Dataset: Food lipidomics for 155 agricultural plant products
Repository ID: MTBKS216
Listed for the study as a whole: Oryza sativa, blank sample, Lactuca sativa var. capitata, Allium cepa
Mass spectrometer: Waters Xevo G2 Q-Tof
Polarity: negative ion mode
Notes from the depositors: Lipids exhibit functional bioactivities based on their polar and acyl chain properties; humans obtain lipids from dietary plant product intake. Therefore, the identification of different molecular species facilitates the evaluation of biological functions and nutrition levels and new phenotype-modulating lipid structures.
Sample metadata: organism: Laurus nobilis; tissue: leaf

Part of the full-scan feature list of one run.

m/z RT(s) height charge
146.965 550 4.3e2 -
319.225 550 1.9e2 -
136.050 551 3.4e2 -
133.015 551 2.7e2 -
167.035 551 2.0e2 -
695.462 551 6.6e2 -
180.861 551 3.1e2 -
121.043 551 3.0e2 -
137.022 552 2.7e2 -
127.050 552 2.4e2 -
106.040 552 3.3e2 -
221.840 552 2.9e2 -
937.536 552 2.5e2 -
144.883 552 4.4e2 -
693.445 552 3.3e2 -
320.712 552 2.8e2 -
324.715 552 2.0e2 -
130.041 553 2.0e2 -
758.466 553 2.0e2 -
996.816 553 1.9e2 -
219.842 553 3.1e2 -
158.892 553 1.9e2 -
1003.852 553 6.1e2 -
672.476 553 3.9e2 -
693.432 553 3.4e2 -
672.465 554 4.4e2 -
670.459 554 4.3e2 -
1005.841 554 6.5e2 -
693.445 555 3.5e2 -
697.474 555 3.0e2 -
134.036 555 2.7e2 -
485.285 555 1.9e2 -
671.475 555 7.7e2 -
973.803 555 6.2e2 -
199.803 555 4.1e2 -
146.965 555 3.7e2 -
691.432 555 2.6e2 -
121.039 555 2.0e2 -
115.004 555 1.9e2 -
221.840 556 3.5e2 -
1077.875 556 1.9e2 -
1004.850 556 5.9e2 -
320.721 556 4.8e2 -
322.717 556 3.6e2 -
1067.852 556 2.3e2 -
674.483 556 3.8e2 -
319.227 556 3.4e2 -
133.018 556 2.2e2 -
921.861 557 1.9e2 -
146.880 557 2.3e2 -
1077.889 557 3.3e2 1
219.847 558 4.0e2 -
111.007 558 2.4e2 -
133.015 558 2.2e2 -
694.444 558 3.1e2 -
182.835 558 2.5e2 -
177.860 558 2.0e2 -
197.806 558 7.1e2 -
672.469 558 5.4e2 -
187.939 558 4.4e2 -
320.713 558 4.2e2 -
977.813 559 2.8e2 -
148.049 559 2.2e2 -
611.546 559 5.7e2 -
670.456 559 3.9e2 -
106.041 559 3.1e2 -
324.711 559 2.9e2 -
130.040 559 2.4e2 -
199.805 559 3.6e2 -
134.893 559 2.3e2 -
162.842 560 3.4e2 -
977.830 560 4.0e2 -
697.484 560 3.6e2 -
134.035 560 2.8e2 -
696.469 560 2.4e2 -
146.966 560 3.8e2 -
124.051 560 3.8e2 -
756.444 560 2.1e2 -
148.049 561 2.5e2 -
324.717 561 2.2e2 -
221.846 561 3.6e2 -
322.717 561 3.2e2 -
299.203 561 7.6e2 -
693.448 561 5.0e2 -
673.475 562 7.5e2 -
320.721 562 3.8e2 -
937.534 562 1.9e2 -
144.881 562 8.0e2 -
199.808 562 3.4e2 -
694.449 562 2.2e2 -
148.055 563 4.0e2 -
222.792 563 2.1e2 -
691.431 563 4.4e2 -
293.178 563 2.6e2 -
300.202 563 2.4e2 -
1056.892 563 4.3e2 -
142.880 563 3.6e2 -
674.478 563 1.9e2 -
137.033 564 3.3e2 -
485.287 564 3.0e2 -
937.550 564 3.7e2 -
150.068 564 2.5e2 -
219.844 564 6.1e2 -
159.979 564 2.7e2 -
187.943 564 2.6e2 -
734.457 564 1.9e2 -
144.877 565 4.2e2 -
111.007 565 2.9e2 -
976.831 565 2.5e2 -
145.056 565 2.3e2 -
257.817 565 2.2e2 -
671.465 565 8.6e2 -
697.477 565 3.8e2 -
1056.901 565 3.4e2 -
221.842 565 3.0e2 -
300.206 565 3.0e2 -
107.021 565 2.4e2 -
670.450 565 4.3e2 -
673.494 565 3.4e2 -
162.840 565 2.5e2 -
319.232 565 2.2e2 -
119.946 566 3.1e2 -
938.541 566 2.4e2 -
195.812 566 7.3e2 -
695.482 566 6.3e2 -
102.935 566 2.7e2 -
162.891 566 2.0e2 -
146.962 567 2.6e2 -
116.926 567 2.1e2 -
322.721 567 5.2e2 -
320.719 567 4.1e2 -
137.036 567 2.0e2 -
693.457 567 5.6e2 -
674.488 567 3.4e2 -
319.226 567 2.0e2 -
1083.902 568 3.7e2 -
133.016 568 3.4e2 -
672.476 568 3.4e2 -
695.467 568 4.1e2 -
159.974 568 2.7e2 -
121.041 568 2.3e2 -
1101.941 568 4.8e2 -
1058.841 568 7.8e2 -
182.841 569 2.7e2 -
670.456 569 5.3e2 -
133.011 569 3.8e2 -
324.716 569 3.3e2 -
299.198 569 8.0e2 -
257.814 569 3.7e2 -
696.471 570 3.3e2 -
732.447 570 2.4e2 -
106.041 570 2.1e2 -
1059.852 570 8.1e2 1
219.846 571 4.6e2 -
142.884 571 2.9e2 -
697.484 571 2.8e2 -
148.054 571 2.7e2 -
925.816 571 2.2e2 -
255.826 571 1.9e2 -
112.984 571 2.0e2 -
146.970 572 1.9e2 -
197.808 572 8.4e2 -
320.721 573 4.0e2 -
1084.859 573 3.0e2 -
191.018 573 2.4e2 -
191.024 573 7.7e2 -
199.803 573 3.3e2 -
130.041 573 3.2e2 -
120.025 573 2.0e2 -
123.052 573 3.7e2 -
136.053 573 2.4e2 -
263.883 573 3.3e2 -
221.843 574 3.6e2 -
101.932 574 3.3e2 -
257.816 574 2.5e2 -
672.456 574 5.3e2 -
322.719 574 3.8e2 -
187.942 574 3.7e2 -
124.051 574 3.5e2 -
121.042 574 2.2e2 -
107.022 574 1.9e2 -
142.881 575 5.0e2 -
134.034 575 2.8e2 -
102.941 575 3.5e2 -
695.460 575 4.1e2 -
673.489 575 3.0e2 1
159.975 575 4.7e2 -
130.037 575 2.0e2 -
146.968 576 2.2e2 -
136.896 576 2.4e2 -
669.438 576 6.0e2 -
693.444 576 4.0e2 -
673.477 576 3.6e2 -
243.955 576 2.7e2 -
137.034 576 2.2e2 -
146.877 576 2.1e2 -
116.027 577 5.0e2 -
159.980 577 2.0e2 -
199.805 577 3.4e2 -
1002.849 577 3.2e2 -
